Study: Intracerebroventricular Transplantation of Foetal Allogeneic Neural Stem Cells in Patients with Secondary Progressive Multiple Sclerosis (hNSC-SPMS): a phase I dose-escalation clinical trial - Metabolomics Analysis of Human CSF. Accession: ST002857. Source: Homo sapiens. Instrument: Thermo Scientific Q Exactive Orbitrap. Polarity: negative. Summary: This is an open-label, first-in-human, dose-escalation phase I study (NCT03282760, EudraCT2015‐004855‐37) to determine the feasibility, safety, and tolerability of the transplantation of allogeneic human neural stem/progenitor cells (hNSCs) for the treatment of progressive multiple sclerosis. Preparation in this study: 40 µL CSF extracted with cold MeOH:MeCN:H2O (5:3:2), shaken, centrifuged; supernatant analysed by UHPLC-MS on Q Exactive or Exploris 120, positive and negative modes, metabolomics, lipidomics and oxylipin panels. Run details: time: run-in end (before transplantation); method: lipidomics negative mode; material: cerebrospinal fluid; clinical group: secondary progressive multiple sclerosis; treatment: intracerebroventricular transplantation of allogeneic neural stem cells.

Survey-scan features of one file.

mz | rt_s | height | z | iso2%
351.252 | 205 | 9.9e3 | - | -
215.093 | 205 | 9.5e3 | - | -
331.996 | 205 | 9.4e3 | - | -
282.252 | 205 | 8.8e3 | - | -
175.968 | 205 | 8.4e3 | - | -
474.388 | 206 | 6.4e4 | - | -
330.984 | 206 | 2.6e4 | - | -
804.578 | 206 | 2.0e4 | - | -
663.569 | 206 | 1.7e4 | - | -
201.098 | 206 | 1.0e4 | - | -
316.007 | 206 | 9.6e3 | - | -
156.998 | 206 | 8.3e3 | - | -
818.593 | 206 | 4.8e4 | 1 | -
188.971 | 206 | 3.2e4 | - | -
231.090 | 206 | 1.0e4 | - | -
142.050 | 206 | 9.9e3 | - | -
240.161 | 206 | 9.3e3 | - | -
281.151 | 206 | 8.8e3 | - | -
226.108 | 207 | 1.3e4 | - | -
360.017 | 207 | 1.1e4 | - | -
187.108 | 207 | 9.2e3 | - | -
509.362 | 207 | 6.3e4 | - | -
239.140 | 207 | 2.2e4 | - | -
160.097 | 207 | 1.2e4 | - | -
534.409 | 207 | 8.5e4 | - | -
381.374 | 207 | 3.0e4 | - | -
288.182 | 207 | 1.8e4 | - | -
187.046 | 207 | 1.8e4 | - | -
212.948 | 207 | 1.4e4 | - | -
171.014 | 207 | 1.3e4 | - | -
475.383 | 207 | 1.2e4 | - | -
242.140 | 207 | 1.1e4 | - | -
316.968 | 207 | 1.0e4 | - | -
535.406 | 208 | 2.2e4 | - | -
243.054 | 208 | 1.0e4 | - | -
260.141 | 208 | 7.8e3 | - | -
171.113 | 208 | 2.9e4 | - | -
219.114 | 208 | 1.5e4 | - | -
180.077 | 208 | 1.0e4 | - | -
223.120 | 208 | 9.0e3 | - | -
579.358 | 209 | 1.2e4 | - | -
512.362 | 209 | 1.2e4 | - | -
453.205 | 209 | 8.3e3 | - | -
179.093 | 209 | 7.8e3 | - | -
241.156 | 210 | 1.7e4 | - | -
261.146 | 210 | 1.6e4 | - | -
127.050 | 210 | 1.5e4 | - | -
185.030 | 210 | 9.3e3 | - | -
199.097 | 210 | 8.8e3 | - | -
177.066 | 210 | 7.8e3 | - | -
194.093 | 210 | 1.4e4 | - | -
143.082 | 210 | 1.1e4 | - | -
238.145 | 210 | 1.0e4 | - | -
327.193 | 210 | 8.7e3 | - | -
192.077 | 210 | 8.2e3 | - | -
593.374 | 211 | 4.3e4 | 1 | -
238.990 | 211 | 3.1e4 | - | -
395.390 | 211 | 2.0e4 | - | -
203.059 | 211 | 1.2e4 | - | -
655.553 | 211 | 1.1e4 | - | -
243.135 | 211 | 1.1e4 | - | -
221.067 | 211 | 9.4e3 | - | -
205.997 | 211 | 9.4e3 | - | -
189.103 | 211 | 8.3e3 | - | -
187.133 | 211 | 9.1e3 | - | -
202.144 | 212 | 9.0e3 | - | -
306.939 | 212 | 7.0e3 | - | -
226.120 | 212 | 8.4e3 | - | -
201.113 | 212 | 8.2e3 | - | -
197.154 | 212 | 8.0e3 | - | -
408.268 | 212 | 7.9e3 | - | -
175.133 | 212 | 7.8e3 | - | -
200.129 | 213 | 1.4e4 | - | -
306.975 | 213 | 6.8e3 | - | -
548.425 | 213 | 1.4e4 | - | -
215.129 | 213 | 8.7e3 | - | -
214.108 | 213 | 8.7e3 | - | -
187.097 | 213 | 1.2e4 | - | -
199.046 | 213 | 1.1e4 | - | -
519.297 | 213 | 1.0e4 | - | -
683.584 | 213 | 1.0e4 | - | -
223.120 | 214 | 8.7e3 | - | -
547.423 | 214 | 2.9e4 | - | -
227.140 | 214 | 1.3e4 | - | -
469.030 | 214 | 1.0e4 | - | -
239.202 | 214 | 9.3e3 | - | -
468.289 | 214 | 9.1e3 | - | -
425.277 | 214 | 8.4e3 | - | -
197.118 | 214 | 8.1e3 | - | -
195.018 | 214 | 7.6e3 | - | -
337.237 | 215 | 1.9e4 | - | -
202.108 | 215 | 1.5e4 | - | -
225.186 | 215 | 1.0e4 | - | -
182.118 | 215 | 9.4e3 | - | -
154.933 | 215 | 9.2e3 | - | -
184.108 | 215 | 8.3e3 | - | -
327.193 | 215 | 8.3e3 | - | -
174.001 | 216 | 2.2e4 | - | -
148.051 | 216 | 7.9e3 | - | -
209.085 | 216 | 6.9e3 | - | -
320.955 | 216 | 9.2e3 | - | -
162.019 | 216 | 8.0e3 | - | -
140.082 | 216 | 7.8e3 | - | -
237.065 | 217 | 1.2e4 | - | -
581.141 | 217 | 9.0e3 | - | -
233.130 | 217 | 6.7e3 | - | -
527.256 | 217 | 8.9e3 | - | -
510.119 | 217 | 8.8e3 | - | -
323.221 | 217 | 1.2e4 | - | -
257.176 | 217 | 9.6e3 | - | -
597.100 | 217 | 9.6e3 | - | -
251.140 | 218 | 9.1e3 | - | -
618.486 | 218 | 2.5e4 | - | -
223.377 | 218 | 1.9e4 | - | -
222.678 | 218 | 1.1e4 | - | -
240.161 | 218 | 8.8e3 | - | -
204.124 | 218 | 7.7e3 | - | -
779.518 | 219 | 1.2e4 | - | -
142.050 | 219 | 7.4e3 | - | -
207.088 | 219 | 7.1e3 | - | -
655.553 | 219 | 2.1e4 | 1 | -
605.447 | 219 | 1.3e4 | - | -
267.135 | 220 | 7.8e3 | - | -
619.484 | 220 | 1.0e4 | - | -
425.277 | 220 | 9.9e3 | - | -
243.135 | 220 | 9.1e3 | - | -
327.193 | 220 | 7.6e3 | - | -
617.483 | 221 | 5.3e4 | - | -
202.098 | 221 | 9.0e3 | - | -
286.203 | 221 | 8.3e3 | - | -
782.547 | 221 | 1.7e4 | 1 | -
706.573 | 221 | 1.3e4 | - | -
391.316 | 221 | 8.0e3 | - | -
139.050 | 222 | 7.2e3 | - | -
279.172 | 222 | 9.4e3 | - | -
182.093 | 222 | 8.4e3 | - | -
669.121 | 222 | 8.0e3 | - | -
418.196 | 222 | 6.7e3 | - | -
683.584 | 222 | 2.5e4 | 1 | -
179.056 | 222 | 8.0e3 | - | -
554.347 | 222 | 7.9e3 | - | -
779.572 | 223 | 1.2e4 | - | -
199.097 | 223 | 1.0e4 | - | -
701.542 | 223 | 6.3e4 | 1 | 25
755.528 | 224 | 1.4e4 | - | -
253.075 | 224 | 8.4e3 | - | -
231.143 | 225 | 9.8e3 | - | -
156.980 | 225 | 9.8e3 | - | -
655.160 | 225 | 9.2e3 | - | -
357.142 | 225 | 8.4e3 | - | -
250.145 | 225 | 8.2e3 | - | -
438.827 | 225 | 6.6e3 | - | -
747.547 | 225 | 2.2e4 | 1 | -
527.256 | 225 | 1.1e4 | - | -
432.124 | 225 | 1.1e4 | - | -
175.133 | 225 | 8.1e3 | - | -
321.051 | 225 | 7.1e3 | - | -
194.118 | 225 | 6.6e3 | - | -
688.582 | 226 | 9.7e4 | 1 | 12
673.564 | 226 | 1.4e4 | 1 | -
215.129 | 226 | 1.0e4 | - | -
301.024 | 226 | 8.7e3 | - | -
147.055 | 226 | 7.5e3 | - | -
761.561 | 226 | 7.4e4 | 1 | -
704.569 | 226 | 6.1e4 | 1 | -
737.517 | 226 | 1.2e4 | - | -
257.176 | 226 | 9.3e3 | - | -
240.161 | 227 | 1.0e4 | - | -
764.535 | 227 | 9.8e3 | - | -
192.102 | 227 | 9.6e3 | - | -
188.092 | 227 | 8.1e3 | - | -
212.093 | 227 | 7.1e3 | - | -
323.221 | 228 | 8.5e3 | - | -
155.070 | 228 | 8.4e3 | - | -
220.109 | 228 | 7.8e3 | - | -
763.564 | 228 | 1.9e4 | - | -
845.638 | 228 | 1.6e4 | 1 | -
691.566 | 228 | 1.1e4 | - | -
403.001 | 228 | 8.8e3 | - | -
235.145 | 228 | 8.6e3 | - | -
715.611 | 229 | 1.0e5 | 1 | -
201.113 | 229 | 1.1e4 | - | -
243.135 | 229 | 9.2e3 | - | -
554.347 | 229 | 8.0e3 | - | -
196.842 | 229 | 7.8e3 | - | -
189.979 | 229 | 2.0e4 | - | -
469.030 | 229 | 9.9e3 | - | -
503.203 | 229 | 9.0e3 | - | -
340.204 | 229 | 8.9e3 | - | -
376.297 | 229 | 8.3e3 | - | -
239.202 | 230 | 8.6e3 | - | -
365.219 | 230 | 7.8e3 | - | -
279.233 | 230 | 1.0e4 | - | -
225.186 | 230 | 9.5e3 | - | -
831.676 | 231 | 1.1e4 | 1 | -
142.050 | 231 | 9.9e3 | - | -
274.167 | 231 | 8.1e3 | - | -
148.051 | 231 | 7.2e3 | - | -
345.035 | 231 | 1.0e4 | - | -
213.113 | 231 | 8.4e3 | - | -
